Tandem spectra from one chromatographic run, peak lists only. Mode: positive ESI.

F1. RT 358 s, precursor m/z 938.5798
[184.072,12]
[605.413,5]
[627.548,8]
[677.633,4]
[744.554,100]
[938.589,60]

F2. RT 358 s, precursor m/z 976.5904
[184.074,13]
[782.569,100]
[976.594,22]

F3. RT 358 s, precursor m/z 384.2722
[60.085,1]
[71.080,1]
[79.059,2]
[81.074,2]
[86.099,2]
[86.108,2]
[104.106,2]
[118.919,9]
[135.920,2]
[136.931,2]
[162.946,42]
[184.073,5]
[222.017,6]
[240.030,5]
[262.253,21]
[264.271,8]
[369.265,2]
[375.266,48]
[384.275,100]

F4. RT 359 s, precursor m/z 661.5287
[142.032,2]
[184.073,3]
[236.235,2]
[264.267,15]
[280.264,9]
[308.291,4]
[502.496,48]
[520.505,100]
[520.550,3]
[600.467,5]
[643.513,15]
[643.536,4]
[661.534,75]

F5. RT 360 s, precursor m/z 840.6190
[184.073,16]
[782.568,100]
[840.620,18]

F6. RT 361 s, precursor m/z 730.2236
[86.098,2]
[124.998,4]
[184.073,100]
[185.074,4]

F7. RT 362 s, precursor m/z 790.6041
[184.073,36]
[369.351,6]
[404.392,10]
[649.528,7]
[732.553,100]
[790.613,13]

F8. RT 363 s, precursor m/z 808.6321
[86.099,2]
[125.000,6]
[184.074,100]
[185.076,45]
[186.078,19]
[806.011,13]

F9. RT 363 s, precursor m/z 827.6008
[125.000,11]
[166.065,4]
[184.073,100]
[184.974,2]
[185.076,47]
[186.077,25]
[478.339,6]
[479.328,2]
[479.339,5]
[498.343,2]
[550.336,7]
[551.329,4]
[552.335,4]
[624.521,7]
[625.523,3]
[627.555,3]
[644.534,3]
[808.578,77]
[827.599,92]

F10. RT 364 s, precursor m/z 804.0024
[125.000,4]
[184.073,100]
[185.075,8]
[444.221,3]
[783.574,14]
[784.579,12]

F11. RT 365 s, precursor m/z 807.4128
[86.098,2]
[125.000,5]
[184.074,100]
[185.076,15]
[805.010,6]

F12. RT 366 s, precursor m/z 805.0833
[184.076,100]
[621.483,25]
[745.473,21]

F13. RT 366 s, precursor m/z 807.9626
[86.099,3]
[125.001,6]
[184.074,100]
[185.077,19]
[805.003,6]

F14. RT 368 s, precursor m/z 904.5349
[623.503,11]
[627.528,4]
[627.538,7]
[648.302,4]
[785.429,3]
[844.511,10]
[904.531,100]

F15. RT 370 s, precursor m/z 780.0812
[125.002,15]
[166.061,4]
[184.074,100]
[185.075,3]
[496.334,7]
[502.318,5]
[758.575,59]
[759.525,2]
[759.571,38]
[760.580,10]

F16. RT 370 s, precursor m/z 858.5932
[184.073,51]
[184.100,2]
[184.823,1]
[264.269,1]
[633.460,3]
[758.576,7]
[832.558,6]
[858.592,100]

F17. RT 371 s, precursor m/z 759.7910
[86.099,5]
[125.001,12]
[166.063,2]
[184.074,100]
[184.856,9]
[184.967,5]
[185.075,40]
[496.339,3]
[497.342,4]
[576.505,3]
[757.166,17]

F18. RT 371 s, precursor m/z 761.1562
[86.099,2]
[125.001,8]
[184.074,100]
[185.077,31]
[186.079,11]
[758.178,3]
[759.564,18]

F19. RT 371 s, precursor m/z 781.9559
[125.001,3]
[184.074,100]
[598.493,7]
[722.486,7]
[780.051,3]

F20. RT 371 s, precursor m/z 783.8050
[86.099,4]
[125.001,9]
[184.074,100]
[184.856,6]
[184.969,2]
[185.076,37]
[496.339,2]
[497.341,3]
[781.088,15]

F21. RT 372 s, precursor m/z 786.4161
[125.001,7]
[127.006,3]
[184.074,100]
[185.077,51]
[186.078,33]
[187.081,5]
[188.077,2]
[502.329,2]

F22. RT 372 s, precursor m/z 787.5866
[184.073,15]
[185.078,6]
[186.080,8]
[187.083,3]
[787.585,100]

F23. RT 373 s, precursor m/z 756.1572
[124.999,5]
[184.073,100]

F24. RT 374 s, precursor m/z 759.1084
[86.099,4]
[125.000,9]
[184.074,100]
[496.339,2]
[756.165,6]

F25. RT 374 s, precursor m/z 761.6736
[125.000,4]
[184.074,100]
[185.076,42]
[186.078,31]
[187.080,4]
[759.166,5]

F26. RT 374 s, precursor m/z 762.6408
[125.000,5]
[184.073,100]
[185.076,57]
[186.077,65]
[187.080,12]
[760.155,6]
[760.196,3]

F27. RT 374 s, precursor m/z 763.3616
[184.072,100]
[185.078,41]
[186.078,43]
[187.079,7]
[623.501,46]
[759.572,3]

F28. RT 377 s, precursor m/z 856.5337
[125.000,2]
[184.074,13]
[478.326,3]
[502.323,3]
[504.341,1]
[522.346,1]
[541.232,1]
[575.500,2]
[576.296,1]
[600.294,4]
[673.518,3]
[737.444,2]
[796.514,9]
[797.495,3]
[808.582,12]
[853.812,2]
[853.876,1]
[856.538,100]

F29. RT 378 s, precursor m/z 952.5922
[184.073,11]
[758.569,100]
[952.599,19]

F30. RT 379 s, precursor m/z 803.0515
[124.999,2]
[184.073,65]
[185.078,2]
[504.351,2]
[526.334,11]
[526.358,5]
[746.554,6]
[797.493,4]
[803.058,100]

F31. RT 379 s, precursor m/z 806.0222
[86.099,3]
[124.999,5]
[184.074,100]
[623.500,25]
[746.477,14]
[747.579,20]
[784.586,31]
[785.582,61]
[785.664,3]

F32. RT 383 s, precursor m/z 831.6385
[124.996,3]
[184.075,89]
[647.507,19]
[648.510,100]
[772.496,97]
[806.574,5]
[820.595,5]
[831.632,60]

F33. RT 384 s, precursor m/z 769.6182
[184.074,25]
[184.098,1]
[185.076,2]
[186.077,2]
[328.290,1]
[578.744,1]
[579.523,6]
[579.549,3]
[580.536,45]
[626.528,5]
[627.514,2]
[628.524,14]
[752.551,3]
[769.609,100]

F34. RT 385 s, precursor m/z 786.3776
[125.001,5]
[184.074,100]
[185.077,23]
[186.078,6]

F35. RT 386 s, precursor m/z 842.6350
[184.074,16]
[784.583,100]
[842.635,15]

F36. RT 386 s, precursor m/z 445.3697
[69.072,4]
[109.103,3]
[124.053,4]
[137.059,3]
[151.081,11]
[165.097,3]
[167.074,6]
[289.286,11]
[307.299,15]
[385.354,10]
[403.355,98]
[417.370,18]
[427.356,8]
[428.364,9]
[445.373,100]

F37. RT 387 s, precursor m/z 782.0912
[125.005,4]
[184.073,100]
[772.570,10]
[780.107,3]
[782.086,7]

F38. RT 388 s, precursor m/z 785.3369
[86.099,3]
[125.001,6]
[184.074,100]
[185.076,8]
[782.093,2]
[783.101,3]

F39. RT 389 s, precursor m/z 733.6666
[125.000,3]
[184.073,100]
[185.076,30]
[186.078,13]
[715.599,4]
[731.291,3]

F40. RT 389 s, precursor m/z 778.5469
[124.999,5]
[184.072,76]
[480.339,4]
[526.336,5]
[579.533,82]
[625.520,9]
[637.516,68]
[766.565,5]
[766.590,8]
[778.550,100]

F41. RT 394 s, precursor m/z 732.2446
[125.001,5]
[184.074,100]
[185.078,5]
[713.599,3]
[714.587,2]

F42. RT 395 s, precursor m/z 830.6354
[125.002,3]
[146.989,4]
[184.074,100]
[185.076,4]
[625.517,10]
[647.438,4]
[647.498,26]
[647.522,26]
[689.510,28]
[743.565,2]
[771.482,16]
[771.495,19]
[771.508,9]
[771.535,4]
[772.578,61]
[772.612,11]
[818.636,5]

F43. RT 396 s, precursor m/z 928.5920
[184.077,18]
[734.565,100]
[811.580,5]
[928.595,8]

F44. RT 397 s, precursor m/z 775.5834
[125.001,12]
[184.073,57]
[184.855,5]
[185.074,5]
[198.087,3]
[293.304,4]
[385.092,4]
[385.273,75]
[386.277,100]
[390.276,48]
[391.280,38]
[478.332,4]
[496.334,6]
[504.340,3]
[508.276,6]
[509.284,8]
[577.517,5]
[633.520,3]
[634.525,40]
[757.538,5]
[760.582,48]
[773.120,4]

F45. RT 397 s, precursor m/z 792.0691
[86.103,4]
[184.072,100]
[478.319,3]
[505.355,10]
[732.492,8]
[792.070,8]

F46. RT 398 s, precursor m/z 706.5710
[184.075,64]
[577.524,6]
[706.573,100]

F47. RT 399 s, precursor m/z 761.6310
[86.099,3]
[125.001,9]
[184.074,100]
[184.856,4]
[185.076,37]
[496.337,2]
[497.341,3]
[759.173,13]

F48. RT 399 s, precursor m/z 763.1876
[86.100,3]
[125.001,6]
[184.074,100]
[185.077,31]
[186.078,11]
[760.173,2]
[761.586,15]

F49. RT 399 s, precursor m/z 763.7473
[125.002,4]
[184.075,100]
[185.077,43]
[186.079,34]
[187.080,5]
[761.175,7]

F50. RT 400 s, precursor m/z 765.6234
[184.074,13]
[185.078,7]
[186.079,8]
[187.081,3]
[579.533,11]
[580.537,100]
[763.597,2]

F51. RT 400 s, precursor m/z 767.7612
[184.074,32]
[185.079,5]
[580.537,2]
[582.543,8]
[584.532,2]
[625.519,7]
[626.522,100]
[708.521,4]
[765.150,2]

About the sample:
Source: Homo sapiens
Study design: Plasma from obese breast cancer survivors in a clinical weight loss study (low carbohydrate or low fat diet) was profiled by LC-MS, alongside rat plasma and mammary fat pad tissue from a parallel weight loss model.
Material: plasma
Method: QTOF positive mode
Data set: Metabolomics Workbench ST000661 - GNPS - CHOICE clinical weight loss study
